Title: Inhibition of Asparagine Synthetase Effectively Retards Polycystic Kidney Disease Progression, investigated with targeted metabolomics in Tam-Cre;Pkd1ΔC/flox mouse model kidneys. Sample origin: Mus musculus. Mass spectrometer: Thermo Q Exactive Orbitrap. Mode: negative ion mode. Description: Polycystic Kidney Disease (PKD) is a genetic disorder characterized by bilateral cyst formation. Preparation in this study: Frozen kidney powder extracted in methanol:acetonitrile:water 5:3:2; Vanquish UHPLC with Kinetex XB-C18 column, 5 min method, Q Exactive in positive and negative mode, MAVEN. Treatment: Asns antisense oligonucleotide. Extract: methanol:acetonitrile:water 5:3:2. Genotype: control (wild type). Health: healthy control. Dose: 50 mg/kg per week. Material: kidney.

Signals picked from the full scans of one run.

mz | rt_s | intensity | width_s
394.956 | 34 | 9.7e4 | 2
784.880 | 34 | 8.9e4 | 1
311.044 | 34 | 8.5e4 | 2
168.911 | 34 | 7.9e4 | 2
313.057 | 34 | 7.4e4 | 4
274.972 | 34 | 7.1e4 | 3
505.989 | 34 | 9.0e5 | 3
138.971 | 34 | 8.4e5 | 3
152.986 | 34 | 8.2e5 | 3
442.874 | 34 | 7.7e5 | 2
536.934 | 34 | 7.3e5 | 2
207.015 | 34 | 5.5e5 | 3
709.112 | 34 | 5.4e5 | 2
444.870 | 34 | 4.6e5 | 2
351.098 | 34 | 4.4e5 | 2
203.947 | 34 | 4.3e5 | 3
386.033 | 34 | 3.4e5 | 3
348.814 | 34 | 3.4e5 | 2
216.909 | 34 | 3.3e5 | 2
629.135 | 34 | 3.1e5 | 3
439.964 | 34 | 3.1e5 | 2
200.056 | 34 | 3.0e5 | 4
240.018 | 34 | 2.9e5 | 3
188.020 | 34 | 2.6e5 | 3
310.969 | 34 | 2.6e5 | 3
261.073 | 34 | 2.4e5 | 2
236.023 | 34 | 2.4e5 | 3
130.999 | 34 | 2.0e5 | 2
190.036 | 34 | 2.0e5 | 4
392.961 | 34 | 2.0e5 | 2
186.041 | 34 | 2.0e5 | 2
238.987 | 34 | 1.7e5 | 3
443.872 | 34 | 1.6e5 | 2
268.050 | 34 | 1.6e5 | 5
154.999 | 34 | 1.6e5 | 4
663.015 | 34 | 1.4e5 | 2
331.126 | 34 | 1.4e5 | 4
227.020 | 34 | 1.3e5 | 4
135.019 | 34 | 1.3e5 | 3
405.029 | 34 | 1.3e5 | 2
263.009 | 34 | 1.2e5 | 2
257.078 | 34 | 1.1e5 | 4
259.057 | 34 | 1.1e5 | 4
433.988 | 34 | 1.1e5 | 2
424.049 | 34 | 1.1e5 | 2
239.023 | 34 | 9.3e4 | 2
221.030 | 34 | 9.1e4 | 2
207.992 | 34 | 8.7e4 | 2
306.066 | 34 | 4.6e5 | 3
252.018 | 34 | 3.8e5 | 3
168.981 | 34 | 3.6e5 | 3
321.991 | 34 | 3.3e5 | 2
449.024 | 34 | 2.8e5 | 2
210.008 | 34 | 2.7e5 | 2
80.965 | 34 | 2.6e5 | 2
630.993 | 34 | 2.5e5 | 2
704.042 | 34 | 2.4e5 | 2
98.964 | 34 | 2.3e5 | 2
369.876 | 34 | 2.0e5 | 2
275.089 | 34 | 2.0e5 | 3
206.961 | 34 | 2.0e5 | 2
97.960 | 34 | 2.0e5 | 2
742.068 | 34 | 1.9e5 | 3
195.992 | 34 | 1.8e5 | 3
391.033 | 34 | 1.7e5 | 2
67.342 | 34 | 1.7e5 | 2
216.051 | 34 | 1.6e5 | 4
406.992 | 34 | 1.6e5 | 3
350.810 | 34 | 1.5e5 | 2
210.905 | 34 | 1.4e5 | 1
349.812 | 34 | 1.2e5 | 1
318.094 | 34 | 1.2e5 | 3
380.961 | 34 | 1.1e5 | 2
402.909 | 34 | 1.1e5 | 2
456.977 | 34 | 1.1e5 | 3
807.079 | 34 | 1.1e5 | 1
231.062 | 34 | 1.0e5 | 3
554.136 | 34 | 1.0e5 | 2
265.057 | 34 | 9.8e4 | 2
176.917 | 34 | 9.0e4 | 1
149.009 | 34 | 8.5e4 | 2
402.011 | 34 | 8.2e4 | 2
67.905 | 34 | 7.7e4 | 2
172.025 | 34 | 7.6e4 | 2
447.959 | 34 | 7.5e4 | 3
98.956 | 34 | 9.7e5 | 2
248.023 | 34 | 9.0e5 | 3
210.029 | 34 | 8.0e5 | 3
87.009 | 34 | 6.4e5 | 2
204.034 | 34 | 5.3e5 | 3
78.959 | 34 | 4.3e5 | 2
330.944 | 34 | 3.2e5 | 2
184.986 | 34 | 2.6e5 | 3
189.004 | 34 | 2.3e5 | 5
204.051 | 34 | 2.3e5 | 4
114.933 | 34 | 2.2e5 | 2
427.018 | 34 | 2.2e5 | 2
345.991 | 34 | 2.1e5 | 2
229.047 | 34 | 2.0e5 | 3
170.046 | 34 | 1.9e5 | 4
247.057 | 34 | 1.8e5 | 3
254.034 | 34 | 1.7e5 | 2
321.013 | 34 | 1.4e5 | 1
442.017 | 34 | 1.4e5 | 3
352.997 | 34 | 1.3e5 | 2
121.030 | 34 | 1.3e5 | 3
320.959 | 34 | 1.3e5 | 2
353.899 | 34 | 1.3e5 | 2
202.036 | 34 | 1.2e5 | 4
213.007 | 34 | 1.1e5 | 3
244.997 | 34 | 1.1e5 | 2
225.007 | 34 | 1.1e5 | 3
496.968 | 34 | 9.8e4 | 1
425.003 | 34 | 9.3e4 | 2
142.051 | 35 | 7.1e5 | 4
132.030 | 35 | 3.7e5 | 1
268.974 | 35 | 3.0e5 | 2
175.014 | 35 | 2.4e5 | 4
72.009 | 35 | 2.1e5 | 22
86.025 | 35 | 2.0e5 | 16
332.031 | 35 | 2.0e5 | 2
189.495 | 35 | 1.8e5 | 2
243.062 | 35 | 1.7e5 | 3
120.032 | 35 | 1.6e5 | 16
280.961 | 35 | 1.5e5 | 1
250.039 | 35 | 1.3e5 | 4
126.056 | 35 | 1.3e5 | 3
554.123 | 35 | 1.1e5 | 3
333.027 | 35 | 9.2e4 | 2
639.683 | 35 | 8.6e4 | 2
167.002 | 35 | 8.4e4 | 2
179.020 | 35 | 7.5e4 | 3
206.013 | 35 | 7.4e4 | 2
467.091 | 35 | 4.1e5 | 3
523.989 | 35 | 2.5e5 | 2
203.056 | 35 | 1.9e5 | 5
198.992 | 35 | 1.6e5 | 3
115.076 | 35 | 1.3e5 | 3
303.943 | 35 | 1.2e5 | 4
227.023 | 35 | 1.2e5 | 3
319.115 | 35 | 1.2e5 | 3
266.034 | 35 | 1.0e5 | 2
222.008 | 35 | 9.3e4 | 3
393.993 | 35 | 4.4e5 | 2
455.050 | 35 | 2.3e5 | 2
373.078 | 35 | 1.9e5 | 4
182.994 | 35 | 1.8e5 | 3
291.003 | 35 | 1.8e5 | 2
221.971 | 35 | 1.6e5 | 3
238.039 | 35 | 1.4e5 | 3
100.040 | 35 | 1.3e5 | 3
343.067 | 35 | 1.3e5 | 3
220.976 | 35 | 1.2e5 | 2
296.045 | 35 | 1.2e5 | 3
183.030 | 35 | 8.3e4 | 3
422.061 | 36 | 4.1e5 | 1
73.030 | 36 | 3.9e5 | 4
283.914 | 36 | 3.2e5 | 2
523.048 | 36 | 3.1e5 | 2
558.064 | 36 | 3.0e5 | 3
482.102 | 36 | 2.9e5 | 3
139.004 | 36 | 1.7e5 | 4
303.120 | 36 | 1.2e5 | 2
249.019 | 36 | 1.2e5 | 3
379.977 | 36 | 1.2e5 | 1
231.968 | 36 | 8.1e4 | 2
284.912 | 36 | 6.1e5 | 2
187.025 | 36 | 5.2e5 | 4
134.018 | 36 | 3.7e5 | 3
205.072 | 36 | 3.0e5 | 4
99.045 | 36 | 2.3e5 | 4
286.909 | 36 | 2.2e5 | 2
118.023 | 36 | 2.2e5 | 3
192.025 | 36 | 1.6e5 | 2
166.015 | 36 | 1.0e5 | 3
384.028 | 36 | 1.0e5 | 1
95.025 | 36 | 8.3e4 | 1
191.015 | 36 | 6.4e5 | 1
259.022 | 36 | 6.0e5 | 3
202.072 | 36 | 4.2e5 | 4
185.057 | 36 | 4.0e5 | 4
113.024 | 36 | 2.5e5 | 1
178.905 | 36 | 2.2e5 | 1
395.064 | 36 | 1.9e5 | 2
317.110 | 36 | 1.8e5 | 2
279.567 | 36 | 1.7e5 | 4
344.916 | 36 | 1.6e5 | 2
348.087 | 36 | 1.6e5 | 2
318.060 | 36 | 1.3e5 | 2
305.081 | 36 | 1.2e5 | 3
264.966 | 36 | 1.1e5 | 2
259.094 | 36 | 9.6e4 | 3
171.041 | 36 | 9.4e5 | 3
277.002 | 36 | 4.9e5 | 4
248.971 | 36 | 4.5e5 | 3
445.053 | 36 | 4.3e5 | 2
190.018 | 36 | 3.8e5 | 4
333.059 | 36 | 3.7e5 | 2
289.115 | 36 | 3.5e5 | 2
201.052 | 36 | 3.4e5 | 2
